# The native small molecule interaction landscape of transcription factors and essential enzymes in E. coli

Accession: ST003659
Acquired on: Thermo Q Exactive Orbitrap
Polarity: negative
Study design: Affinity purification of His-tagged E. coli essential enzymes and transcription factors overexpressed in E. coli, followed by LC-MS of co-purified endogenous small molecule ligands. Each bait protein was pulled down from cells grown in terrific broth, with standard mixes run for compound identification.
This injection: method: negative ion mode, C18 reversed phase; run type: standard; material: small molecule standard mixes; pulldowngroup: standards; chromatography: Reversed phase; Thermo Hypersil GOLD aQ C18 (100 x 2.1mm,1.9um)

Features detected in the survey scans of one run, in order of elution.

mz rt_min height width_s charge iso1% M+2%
379.056 0.48 2.3e5 5 - - -
434.976 0.48 2.2e5 3 - - -
509.013 0.48 2.1e5 4 - - -
539.040 0.48 1.9e5 3 - - -
464.987 0.48 1.8e5 3 - - -
557.035 0.48 1.8e5 3 - - -
381.071 0.48 1.6e5 4 - - -
411.099 0.48 1.5e5 3 - - -
251.008 0.48 1.1e5 4 - - -
216.069 0.50 3.5e6 7 1 9 4
503.161 0.50 3.4e6 4 1 22 -
549.167 0.50 2.8e6 4 1 22 -
163.039 0.50 2.4e6 4 1 10 3
162.055 0.50 1.1e6 4 1 8 -
165.055 0.50 8.0e5 3 1 11 -
193.034 0.50 7.7e5 4 - - -
182.081 0.50 6.0e5 7 1 10 -
295.013 0.50 5.7e5 3 - - -
587.114 0.50 3.8e5 4 - - -
633.119 0.50 3.8e5 3 - - -
220.976 0.50 3.0e5 3 - - -
249.008 0.50 2.8e5 3 - - -
261.088 0.50 2.8e5 4 - - -
292.999 0.50 2.1e5 6 - - -
266.982 0.50 2.1e5 3 - - -
183.006 0.50 1.8e5 5 - - -
378.966 0.50 1.4e5 3 - - -
292.014 0.50 1.4e5 3 - - -
276.988 0.50 1.2e5 4 - - -
350.935 0.50 1.1e5 3 - - -
300.022 0.51 4.1e5 6 1 13 -
226.996 0.51 2.8e5 7 - - -
206.082 0.53 5.9e6 6 1 12 -
336.040 0.53 4.3e5 7 1 16 -
410.854 0.53 2.1e5 26 - - -
362.905 0.53 1.6e5 26 - - -
310.924 0.53 1.2e5 28 - - -
419.992 0.53 1.2e5 6 - - -
308.891 0.53 1.2e5 27 - - -
391.998 0.53 1.1e5 5 - - -
245.093 0.57 4.2e6 6 1 14 -
151.025 0.57 3.0e6 5 1 7 -
234.978 0.57 3.7e5 5 - - -
206.983 0.57 3.7e5 5 - - -
280.984 0.57 3.3e5 4 - - -
375.051 0.57 3.0e5 6 1 16 -
329.045 0.57 3.0e5 6 1 16 -
203.082 0.57 2.0e5 6 - - -
364.936 0.57 1.7e5 4 - - -
252.989 0.57 1.6e5 3 - - -
336.941 0.57 1.5e5 4 - - -
250.951 0.57 1.3e5 4 - - -
308.947 0.57 1.2e5 4 - - -
280.952 0.57 1.1e5 4 - - -
201.103 0.57 1.1e5 6 - - -
301.051 0.58 1.9e5 7 - - -
376.866 0.58 1.4e5 27 - - -
266.060 0.60 6.3e6 8 1 12 4
239.049 0.60 2.2e5 9 1 10 -
248.924 0.62 1.2e6 29 1 4 -
232.946 0.62 3.1e5 28 - - -
160.976 0.62 2.7e5 27 - - -
234.944 0.62 1.6e5 22 - - -
334.910 0.62 1.5e5 28 1 17 30
324.091 0.62 1.1e5 7 - - -
178.932 0.64 1.5e5 28 - - -
206.949 0.64 1.3e5 28 - - -
382.859 0.64 1.2e5 21 - - -
326.901 0.67 1.3e5 28 - - -
224.938 0.69 8.4e5 36 - - -
280.896 0.69 2.1e5 26 - - -
204.951 0.69 1.8e5 34 - - -
256.910 0.69 1.8e5 220 - - -
442.825 0.69 1.1e5 21 - - -
196.943 0.74 5.7e5 215 - - -
252.901 0.76 1.7e5 36 - - -
290.035 0.79 4.3e5 8 1 14 -
164.071 0.79 1.5e5 7 - - -
262.040 0.81 3.9e5 8 1 13 -
336.008 0.81 1.1e5 8 - - -
257.009 0.83 1.5e5 17 1 15 -
150.937 0.83 1.4e5 126 - - -
224.906 0.86 2.2e5 123 - - -
168.948 0.92 1.2e5 124 - - -
172.957 0.94 5.3e5 153 - - -
164.938 0.94 2.3e5 115 - - -
154.946 0.97 2.2e5 191 - - -
194.905 0.99 6.0e5 29 - - -
328.925 1.03 1.1e5 36 - - -
250.111 1.53 1.5e5 5 - - -
289.035 1.54 5.1e5 24 1 15 3
352.963 1.56 2.3e7 5 1 10 1
236.916 1.56 3.2e6 5 1 4 -
388.940 1.56 1.5e6 4 1 9 29
436.915 1.56 3.7e5 5 1 12 -
482.921 1.56 2.9e5 4 1 13 -
408.921 1.56 2.3e5 5 - - -
510.883 1.56 1.4e5 5 - - -
482.889 1.56 1.4e5 5 - - -
423.024 1.61 3.4e5 5 1 19 -
377.018 1.61 1.8e5 6 1 16 -
395.029 1.61 1.1e5 6 - - -
339.072 1.63 1.3e7 6 1 16 3
177.018 1.63 5.8e5 6 1 10 -
331.103 1.66 3.1e6 5 1 15 2
323.045 1.66 5.0e5 5 1 14 -
321.074 1.66 4.7e5 5 1 19 33
285.098 1.66 3.0e5 5 1 14 -
415.056 1.66 2.6e5 5 1 17 -
369.050 1.66 2.3e5 5 1 17 -
397.012 1.66 1.6e5 5 - - -
425.008 1.66 1.3e5 5 - - -
171.022 1.66 1.3e5 25 - - -
266.060 1.68 5.2e6 29 1 12 4
239.049 1.68 3.0e5 25 1 12 5
299.096 2.01 1.4e5 69 1 16 -
192.934 2.18 2.9e5 144 - - -
178.954 2.18 1.9e5 125 - - -
204.951 2.18 1.8e5 133 - - -
176.956 2.18 1.1e5 93 - - -
415.103 2.29 3.9e6 5 1 22 4
443.146 2.31 7.2e5 9 1 24 4
220.929 2.38 6.7e5 182 - - -
531.112 2.52 2.6e5 6 1 26 -
333.103 2.54 4.0e5 5 1 16 -
377.092 2.54 3.2e5 5 1 19 -
237.077 2.56 3.1e6 15 1 12 -
313.112 2.58 2.5e5 33 1 17 -
367.034 2.58 1.6e5 15 - - -
261.088 2.63 1.5e6 8 1 15 -
423.072 2.63 4.9e5 8 1 19 -
345.040 2.63 3.7e5 8 1 16 -
200.071 2.63 3.6e5 8 1 13 6
275.104 2.63 2.7e5 7 1 15 -
217.098 2.63 2.6e5 9 1 16 -
419.008 2.63 1.8e5 8 1 16 -
405.029 2.63 1.6e5 9 1 15 -
317.045 2.63 1.6e5 8 1 14 -
507.024 2.63 1.3e5 8 1 20 16
243.077 2.63 1.3e5 7 - - -
293.114 2.64 9.6e6 8 1 16 2
363.051 2.64 1.0e6 8 1 15 -
167.034 2.64 4.9e5 73 1 10 -
349.056 2.64 1.9e5 37 - - -
201.066 2.64 1.7e5 9 1 11 -
447.003 2.64 1.5e5 8 1 17 -
329.063 2.64 1.5e5 8 1 23 54
361.089 2.64 1.4e5 8 1 25 19
317.060 2.77 1.3e5 4 - - -
179.070 2.78 5.1e6 16 1 11 -
309.029 2.78 4.4e5 14 1 12 -
281.034 2.78 2.5e5 16 1 14 -
295.050 2.78 2.0e5 14 - - -
382.997 2.78 1.4e5 14 1 13 -
267.055 2.78 1.4e5 14 - - -
410.992 2.78 1.2e5 14 - - -
302.103 2.80 6.5e5 4 1 16 -
305.103 2.80 3.8e5 5 - - -
284.093 2.80 1.1e5 4 - - -
531.112 2.82 1.8e5 5 1 24 -
577.118 2.82 1.1e5 4 - - -
153.055 2.87 3.5e6 5 1 9 -
198.040 2.90 1.6e5 4 - - -
327.127 2.90 1.3e5 33 - - -
579.171 2.94 4.1e7 4 1 30 7
615.148 2.94 3.1e6 4 1 28 31
663.124 2.94 1.4e6 5 1 34 8
617.118 2.94 9.4e5 4 1 28 7
709.129 2.94 7.7e5 4 1 33 8
647.145 2.94 5.1e5 5 1 43 18
793.081 2.94 3.2e5 4 1 30 -
747.076 2.94 2.6e5 4 1 36 -
178.932 2.94 2.1e5 119 - - -
642.167 2.94 1.8e5 4 - - -
701.071 2.94 1.6e5 4 1 41 -
731.099 2.94 1.5e5 5 1 45 -
601.139 2.94 1.5e5 5 - - -
289.082 2.94 1.4e5 5 - - -
271.061 2.94 1.4e5 5 - - -
640.122 2.94 1.1e5 4 - - -
331.046 2.95 5.0e5 43 1 18 -
201.102 2.95 2.4e5 5 - - -
296.993 2.95 1.3e5 52 - - -
166.993 2.97 1.2e7 31 1 3 -
334.995 2.97 4.6e6 23 - - -
232.946 2.97 3.2e5 214 - - -
363.072 2.97 2.2e5 32 1 19 -
398.914 2.97 1.7e5 27 - - -
296.951 2.99 5.6e5 30 - - -
331.076 2.99 4.6e5 5 1 17 -
280.974 2.99 3.6e5 31 1 15 62
268.956 2.99 2.2e5 30 - - -
370.919 2.99 1.7e5 27 - - -
165.985 2.99 1.5e5 15 - - -
567.089 3.01 1.2e5 5 - - -
213.055 3.04 1.7e5 7 - - -
369.980 3.06 7.1e5 37 1 8 -
325.119 3.06 4.3e5 5 1 17 -
335.998 3.06 2.9e5 23 - - -
340.076 3.06 1.3e5 5 - - -
339.098 3.07 1.8e6 5 1 19 -
377.080 3.07 2.4e5 4 - - -
577.156 3.07 2.0e5 5 1 36 -
335.056 3.09 2.2e6 33 1 22 3
155.060 3.09 1.6e6 5 1 11 -
212.999 3.09 1.1e6 34 1 5 -
161.023 3.09 8.2e5 32 1 10 -
341.143 3.09 1.9e5 32 1 20 -
496.274 3.11 1.4e5 8 1 33 -
164.071 3.14 2.1e5 5 - - -
287.056 3.19 3.3e5 7 1 17 -
316.192 3.24 1.2e7 9 1 21 2
327.163 3.24 3.6e5 10 1 19 12
386.165 3.24 1.6e5 10 1 31 -
293.034 3.26 8.9e5 13 1 14 -
279.055 3.26 4.9e5 14 1 12 -
265.039 3.26 3.7e5 15 - - -
367.002 3.26 2.5e5 14 1 13 -
372.149 3.26 2.4e5 10 1 22 -
394.997 3.26 2.3e5 14 - - -
251.060 3.26 2.1e5 12 - - -
277.056 3.26 2.0e5 14 1 18 -
163.075 3.26 1.9e5 16 - - -
353.023 3.26 1.5e5 13 - - -
401.147 3.26 1.4e5 8 - - -
265.076 3.26 1.3e5 15 - - -
422.992 3.26 1.3e5 14 - - -
430.172 3.26 1.1e5 9 1 28 -
169.040 3.28 1.5e5 4 - - -
238.921 3.31 1.3e5 136 - - -
280.896 3.33 2.5e5 188 - - -
182.963 3.33 1.9e5 125 - - -
429.123 3.33 1.4e5 4 - - -
206.949 3.34 3.9e5 121 - - -
186.973 3.34 2.8e5 131 - - -
192.970 3.34 2.1e5 77 - - -
354.864 3.34 1.9e5 136 - - -
180.965 3.34 1.7e5 193 - - -
340.884 3.34 1.5e5 88 - - -
308.913 3.34 1.4e5 90 - - -
327.087 3.36 1.4e5 19 - - -
523.886 3.41 7.9e6 7 1 16 2
607.838 3.41 3.9e5 7 1 20 -
653.844 3.41 2.8e5 7 1 18 -
593.859 3.41 2.2e5 7 1 21 -
579.843 3.41 1.7e5 6 - - -
709.802 3.41 1.1e5 6 - - -
341.179 3.43 3.7e5 10 1 20 -
271.061 3.43 2.2e5 6 - - -
295.137 3.49 1.1e5 12 - - -
266.916 3.51 1.7e5 90 - - -
498.289 3.53 2.9e7 8 1 31 3
582.241 3.53 6.3e5 7 1 27 -
536.236 3.53 5.1e5 8 1 33 -
628.247 3.53 3.8e5 8 1 36 -
305.103 3.53 2.4e5 5 - - -
566.262 3.53 1.4e5 8 1 37 -
355.158 3.53 1.3e5 44 - - -
168.962 3.53 1.2e5 133 - - -
712.200 3.53 1.1e5 6 - - -
172.039 3.58 1.9e5 49 - - -
355.194 3.59 1.1e5 10 - - -
596.965 3.63 9.1e6 7 1 14 2
322.892 3.63 2.5e5 126 - - -
280.098 3.63 1.4e5 5 - - -
189.066 3.64 2.6e6 52 1 11 -
184.052 3.64 2.6e5 5 - - -
213.149 3.66 3.3e5 10 1 16 -
307.050 3.69 1.6e6 9 1 14 -
381.018 3.69 3.4e5 9 1 18 -
279.091 3.69 2.1e5 9 - - -
367.038 3.69 1.9e5 9 - - -
177.091 3.71 1.4e7 9 1 12 1
309.124 3.71 1.5e6 5 1 19 -
293.071 3.71 8.6e5 9 1 13 -
265.148 3.71 8.4e5 11 1 13 4
242.176 3.71 5.5e5 8 1 14 -
215.071 3.71 5.5e5 6 1 12 -
279.055 3.71 5.2e5 9 1 15 -
409.013 3.71 4.7e5 9 1 18 -
291.072 3.71 4.0e5 8 1 17 -
437.008 3.71 3.1e5 9 1 15 -
265.076 3.71 2.9e5 9 1 12 -
225.103 3.71 2.1e5 4 - - -
393.035 3.71 1.7e5 9 1 19 85
357.032 3.71 1.5e5 9 - - -
263.077 3.71 1.4e5 9 - - -
159.080 3.71 1.4e5 9 - - -
297.153 3.76 2.0e6 11 1 18 7
215.051 3.76 2.4e5 7 - - -
191.070 3.76 1.4e5 4 - - -
327.087 3.78 1.1e5 7 - - -
243.092 3.81 3.1e5 4 - - -
218.967 3.81 2.3e5 125 - - -
376.866 3.81 2.1e5 167 - - -
210.958 3.83 3.4e5 179 - - -
350.887 3.83 3.1e5 119 - - -
334.910 3.83 2.4e5 157 - - -
320.930 3.83 1.8e5 97 - - -
366.881 3.83 1.8e5 127 - - -
323.168 3.84 1.2e5 12 - - -
267.066 3.86 4.6e5 5 1 17 -
309.174 3.86 1.3e5 9 - - -
213.055 3.87 2.9e5 5 - - -
282.929 3.87 1.7e5 148 - - -
476.813 3.87 1.2e5 104 - - -
305.082 3.89 6.3e5 6 1 24 -
279.163 3.89 1.2e5 10 - - -
234.981 3.91 4.1e5 8 - - -
311.168 3.92 5.0e6 11 1 19 5
252.100 3.92 2.6e5 8 - - -
382.859 3.92 2.5e5 146 - - -
386.164 3.92 2.2e5 16 - - -
353.200 3.92 1.2e5 8 - - -
293.176 3.94 1.2e6 7 1 18 -
221.154 3.94 5.4e5 8 1 18 -
236.105 3.94 4.7e5 7 1 18 -
372.149 3.94 2.1e5 16 1 25 -
502.107 3.94 1.8e5 14 1 24 -
423.133 3.94 1.4e5 7 - - -
316.191 3.96 1.8e7 14 1 21 2
446.149 3.96 9.6e5 13 1 22 -
400.144 3.96 9.0e5 14 1 25 -
430.172 3.96 2.4e5 14 1 37 -
384.166 3.96 1.5e5 10 1 31 -
220.146 3.96 1.3e5 7 - - -
530.101 3.97 2.4e5 13 1 25 -
336.907 3.97 2.2e5 97 - - -
223.076 3.97 1.6e5 5 - - -
576.107 3.97 1.5e5 14 - - -
156.581 3.97 1.2e5 14 - - -
169.065 3.99 1.4e7 5 1 13 1
335.222 3.99 2.5e5 6 - - -
478.864 3.99 1.3e5 5 - - -
239.128 4.01 1.3e5 6 - - -
478.828 4.02 1.4e5 87 - - -
234.944 4.04 9.3e5 142 - - -
223.028 4.04 8.9e5 6 - - -
239.059 4.04 3.6e5 5 - - -
220.965 4.04 3.3e5 104 - - -
368.879 4.04 2.0e5 107 - - -
283.191 4.04 1.4e5 10 - - -
224.027 4.04 1.1e5 5 - - -
264.918 4.04 1.1e5 90 - - -
155.026 4.05 1.3e7 4 1 9 38
207.138 4.05 6.2e5 5 1 16 -
325.184 4.07 6.4e6 11 1 19 5
291.114 4.07 5.7e6 5 1 20 -
214.050 4.07 8.3e5 4 - - -
153.045 4.07 7.8e5 4 - - -
164.070 4.07 5.8e5 4 - - -
318.124 4.07 4.9e5 5 - - -
331.191 4.07 1.8e5 10 1 22 -
307.061 4.07 1.6e5 6 - - -
354.101 4.07 1.5e5 4 - - -
211.133 4.09 1.4e5 9 - - -
283.061 4.10 5.5e5 6 1 17 -
311.974 4.12 1.1e6 5 - - -
393.123 4.12 1.0e6 12 1 21 -
402.006 4.12 8.4e5 5 - - -
200.011 4.12 4.8e5 4 - - -
379.143 4.12 3.2e5 12 1 18 -
277.144 4.13 2.9e7 12 1 17 2
407.102 4.13 1.9e6 11 1 21 3
253.050 4.13 1.9e6 8 1 16 -
391.124 4.13 4.9e5 11 1 26 -
537.060 4.13 4.6e5 11 1 26 -
509.065 4.13 3.7e5 12 1 22 -
233.154 4.13 3.0e5 12 1 15 -
379.107 4.13 2.0e5 11 - - -
365.066 4.13 1.7e5 4 - - -
248.971 4.13 1.5e5 12 - - -
213.605 4.13 1.2e5 12 - - -
191.034 4.13 1.1e5 4 - - -
495.085 4.15 1.9e5 10 - - -
341.102 4.17 2.6e5 6 - - -
521.082 4.17 2.1e5 11 1 36 75
259.086 4.17 2.1e5 12 - - -
345.131 4.17 1.9e5 11 - - -
493.087 4.17 1.5e5 12 - - -
350.934 4.17 1.4e5 12 - - -
365.127 4.17 1.4e5 12 - - -
333.207 4.18 2.3e5 12 - - -
339.199 4.20 3.7e6 11 1 21 5
486.167 4.20 2.6e5 4 - - -
321.113 4.21 3.0e5 6 - - -
294.911 4.23 2.4e5 164 - - -
255.196 4.28 6.8e5 8 1 19 -
417.210 4.28 1.3e5 15 - - -
157.122 4.31 9.9e5 8 1 11 -
287.081 4.31 2.1e5 8 - - -
653.301 4.33 4.9e5 10 1 37 -
341.233 4.33 1.5e5 10 - - -
410.853 4.34 5.1e5 134 - - -
348.925 4.34 2.9e5 119 1 21 44
307.077 4.34 2.7e5 6 - - -
380.896 4.34 1.3e5 116 - - -
311.222 4.34 1.2e5 34 - - -
373.184 4.36 1.7e7 5 1 24 4
210.070 4.36 1.3e5 5 - - -
